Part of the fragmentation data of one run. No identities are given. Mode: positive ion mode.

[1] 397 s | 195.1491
(107.0536 9), (124.1130 4), (125.1093 26), (126.1164 6), (135.0431 6), (136.0462 5), (137.0722 100), (138.0739 10), (150.1265 3), (152.0981 6), (152.1337 4), (166.1113 6), (167.1509 5), (169.1364 4), (171.0103 5), (180.1264 51), (181.1315 5), (195.1503 63)

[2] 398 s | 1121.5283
(227.1010 5), (244.1282 4), (245.1132 6), (337.2325 3), (338.2257 4), (344.1830 7), (365.2129 4), (366.2202 7), (397.2077 5), (594.3243 12), (595.3275 10), (596.3155 4), (827.4313 3), (871.4505 3), (926.4825 3), (1104.5106 9), (1105.4852 6), (1121.5339 100)

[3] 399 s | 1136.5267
(284.1228 26), (397.2082 43), (398.2096 12), (496.2768 29), (610.3250 29), (611.3246 11), (625.3256 10), (709.3953 25), (710.3920 13), (825.4354 51), (826.4445 25), (838.4342 11), (923.4133 96), (924.4223 44), (925.4197 12), (1038.5527 21), (1039.5581 12), (1136.5298 100)

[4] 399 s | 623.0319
(289.9438 7), (331.9524 9), (351.9585 11), (353.9542 6), (373.9630 6), (393.9701 20), (395.9634 5), (413.9759 15), (415.9742 14), (455.9897 19), (457.9922 6), (475.9935 20), (477.9900 30), (478.9922 5), (540.0054 93), (541.0066 14), (558.0167 28), (623.0313 100)

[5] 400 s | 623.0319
(287.9478 6), (289.9460 6), (331.9542 10), (333.9490 5), (351.9596 10), (373.9609 6), (393.9697 24), (413.9773 15), (415.9705 12), (455.9866 20), (457.9775 6), (475.9937 25), (477.9893 41), (478.9880 6), (540.0052 100), (541.0093 10), (558.0165 38), (623.0317 98)

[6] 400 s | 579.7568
(120.0810 4), (127.0862 8), (133.0886 4), (141.1031 18), (169.0956 12), (177.1108 5), (186.1243 100), (187.1270 19), (201.1228 9), (214.1200 25), (215.1203 4), (284.1217 19), (369.2165 5), (397.2115 6), (424.7163 4), (473.2096 5), (564.2980 4), (577.2772 4)

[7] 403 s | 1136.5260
(284.1243 14), (397.2089 41), (398.2096 9), (496.2765 37), (497.2787 10), (610.3188 21), (611.3267 9), (625.3152 11), (709.3905 24), (710.3886 9), (825.4398 51), (826.4390 27), (923.4163 100), (924.4194 42), (925.4202 13), (1038.5458 27), (1039.5513 14), (1136.5251 94)

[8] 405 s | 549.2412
(120.0816 15), (148.0592 10), (159.0923 13), (183.1490 19), (213.0920 14), (229.1560 100), (230.1111 20), (241.0808 13), (244.0962 16), (258.1067 11), (259.1024 11), (268.1654 11), (303.1022 16), (355.1207 18), (369.1455 18), (483.1818 11), (501.1886 13), (502.2021 10)

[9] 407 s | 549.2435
(136.0812 15), (147.0770 13), (167.0839 15), (195.0803 14), (213.0883 19), (223.0724 12), (225.0852 16), (229.1538 100), (230.1600 17), (241.0817 27), (244.0961 22), (245.1209 15), (258.1118 22), (261.1165 15), (369.1392 28), (417.3393 12), (484.1571 13), (501.1931 20)

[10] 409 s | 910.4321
(211.1427 2), (226.1204 2), (227.1015 4), (229.1538 6), (230.1110 2), (245.1159 2), (274.0885 2), (292.1232 1), (335.1426 2), (383.2241 2), (384.2382 2), (389.2069 2), (405.2165 2), (649.3311 4), (680.2968 1), (797.3477 11), (798.3428 5), (910.4312 100)

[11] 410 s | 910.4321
(171.0762 2), (183.1488 2), (227.1082 2), (229.1577 6), (230.1165 4), (230.1602 2), (245.1141 3), (284.1202 2), (329.1788 2), (344.1747 2), (385.2272 2), (405.2083 4), (428.2106 2), (453.2402 2), (649.3314 4), (797.3481 9), (798.3478 5), (910.4328 100)

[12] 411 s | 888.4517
(155.0838 8), (186.0781 5), (204.0865 5), (229.1552 62), (230.1105 5), (230.1561 12), (245.1207 6), (252.1317 9), (274.0946 17), (286.1786 14), (292.1010 7), (344.1829 8), (359.1600 22), (360.1682 8), (365.2147 6), (383.2286 100), (384.2350 18), (506.2246 5)

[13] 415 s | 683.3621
(133.0644 3), (211.1429 2), (213.0888 10), (214.1089 3), (229.1531 4), (230.1138 100), (231.1171 9), (244.1286 3), (245.1115 2), (327.1892 5), (328.1543 2), (329.1851 3), (355.1839 11), (454.2554 2), (622.0255 17), (623.0347 3), (680.2985 3), (681.2539 2)

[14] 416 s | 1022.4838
(197.1293 16), (230.1116 19), (244.1266 14), (245.1119 58), (284.1239 18), (326.2096 12), (383.1943 31), (397.2022 17), (468.2796 16), (496.2831 59), (567.3402 20), (595.3404 40), (596.3531 16), (827.4263 20), (923.4290 13), (924.5140 51), (925.5065 27), (1022.4839 100)

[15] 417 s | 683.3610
(133.0619 6), (147.0805 2), (213.0871 10), (214.1065 3), (227.1051 1), (230.1134 100), (231.1166 7), (242.1010 2), (244.1322 4), (245.1148 2), (327.1897 6), (328.1909 2), (329.1785 2), (355.1860 10), (356.1850 2), (454.2514 2), (540.0157 1), (622.0277 17)

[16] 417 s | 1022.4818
(230.1213 12), (245.1126 21), (284.1238 31), (383.1917 35), (397.2080 19), (429.2294 11), (496.2748 79), (497.2872 24), (567.3453 11), (595.3422 41), (596.3502 12), (625.3255 11), (724.3850 11), (825.4359 14), (827.4263 14), (924.4977 47), (925.5050 22), (1022.4822 100)

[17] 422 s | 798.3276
(197.1266 3), (229.1522 6), (244.1258 4), (245.1163 4), (302.1613 3), (372.1555 5), (441.1853 4), (459.1855 50), (460.1857 13), (528.2108 3), (539.1931 3), (574.2099 12), (575.2147 3), (711.2947 5), (780.3090 3), (781.3266 3), (796.3589 3), (798.3321 100)

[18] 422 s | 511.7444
(102.0595 13), (116.0732 16), (155.0816 25), (183.1122 14), (197.1323 20), (201.1249 36), (245.1156 26), (266.1503 44), (283.1281 28), (284.1238 100), (300.1528 32), (312.1563 32), (313.1498 19), (330.1690 15), (369.2084 24), (397.2056 52), (398.2134 15), (496.2809 51)

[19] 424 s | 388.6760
(119.0508 6), (136.0770 64), (137.0784 5), (141.0680 7), (147.0445 5), (159.0790 23), (185.0952 14), (187.0736 12), (197.1298 100), (198.1307 11), (203.1039 88), (204.1056 12), (223.1414 8), (225.1229 23), (233.1297 6), (294.1427 7), (340.1475 6), (383.1885 7)

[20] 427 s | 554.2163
(136.0771 59), (137.0789 5), (147.1030 5), (148.0646 8), (169.0522 5), (176.0614 5), (185.0707 5), (195.0750 6), (199.1098 6), (213.1049 8), (227.1034 7), (245.1132 100), (246.1159 17), (263.1355 5), (275.1528 5), (282.1113 14), (475.3385 27), (476.3388 8)

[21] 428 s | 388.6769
(136.0776 56), (141.0674 4), (159.0786 22), (185.0933 14), (187.0733 11), (197.1286 60), (198.1321 10), (203.1034 100), (204.1056 11), (207.1155 3), (225.1230 17), (251.1427 4), (284.1283 3), (294.1411 4), (340.1457 12), (348.1530 3), (366.1668 5), (383.1906 3)

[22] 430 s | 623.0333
(289.9433 6), (290.9258 7), (329.9567 6), (331.9537 12), (333.9485 5), (351.9608 11), (353.9530 7), (393.9698 26), (413.9786 16), (415.9716 19), (455.9862 24), (457.9826 7), (475.9942 23), (477.9884 38), (540.0059 97), (541.0060 11), (558.0170 36), (623.0311 100)

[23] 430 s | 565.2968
(170.0582 6), (186.1224 6), (193.0964 80), (213.0865 20), (221.0934 22), (222.0954 8), (226.1199 39), (227.1184 6), (229.1514 6), (230.1142 100), (231.1172 11), (243.1354 6), (339.2046 18), (344.1810 5), (446.2021 17), (468.2459 25), (469.2528 9), (559.2848 9)

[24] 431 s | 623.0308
(287.9458 5), (289.9427 4), (331.9529 11), (351.9599 8), (353.9574 7), (373.9639 5), (393.9713 20), (413.9763 15), (415.9700 15), (455.9869 19), (457.9838 6), (475.9927 20), (477.9899 38), (478.9927 5), (540.0060 96), (541.0103 11), (558.0162 36), (623.0328 100)

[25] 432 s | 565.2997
(116.0753 10), (186.1297 9), (193.0981 78), (194.0993 17), (197.1307 14), (215.1410 9), (221.0914 41), (226.1198 48), (227.0999 8), (230.1148 100), (231.1165 19), (318.1446 9), (339.1994 11), (446.2040 19), (451.2189 11), (468.2415 18), (469.2441 8), (559.2863 13)

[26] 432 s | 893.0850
(167.0334 22), (186.0817 13), (197.0466 12), (203.1038 12), (204.0903 41), (205.0942 11), (213.0855 11), (229.1533 19), (230.1117 51), (231.1150 11), (274.0937 100), (292.1018 52), (317.1452 15), (344.1796 19), (411.1906 19), (574.2602 17), (594.3323 27), (798.3289 13)

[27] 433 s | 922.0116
(130.0543 6), (147.0805 7), (183.1524 6), (186.0813 5), (211.1436 10), (226.1261 5), (229.1544 6), (230.1091 8), (244.1295 6), (245.1133 10), (274.0897 12), (286.1306 6), (290.1385 5), (326.1621 5), (534.1790 5), (644.0631 6), (765.2089 5), (922.0143 100)

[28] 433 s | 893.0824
(126.0574 9), (186.0762 9), (197.0468 11), (204.0878 27), (214.0700 13), (230.1132 57), (232.0748 10), (274.0927 100), (275.0965 13), (292.1045 24), (293.1074 17), (316.1858 20), (317.1433 10), (344.1754 16), (366.1458 16), (594.3244 16), (728.4022 11), (891.4338 9)

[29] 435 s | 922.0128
(199.1105 5), (204.0863 5), (208.1055 5), (214.0727 5), (227.1067 7), (229.1591 16), (230.1121 11), (244.1247 10), (245.1091 5), (264.1427 7), (274.0980 6), (303.1392 6), (362.2101 6), (505.2289 4), (559.2694 5), (774.4085 5), (919.3254 6), (922.0114 100)

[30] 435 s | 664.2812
(136.0786 53), (137.0788 8), (157.1043 8), (171.0760 9), (173.1297 7), (203.1025 100), (204.1048 15), (215.1404 13), (227.1157 9), (229.1507 16), (231.0595 8), (245.0843 8), (266.1083 11), (284.1292 9), (318.1430 10), (332.1178 9), (455.2652 8), (622.0472 10)

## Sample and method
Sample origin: Staphylococcus aureus
Instrument: maXis
Sample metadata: medium: BHI liquid medium; strain: JE2; setting: anaerobic culture; material: culture supernatant XAD16 extract; method: C18 reversed phase, ESI positive, maXis Q-TOF; treatment: monoculture
Dataset: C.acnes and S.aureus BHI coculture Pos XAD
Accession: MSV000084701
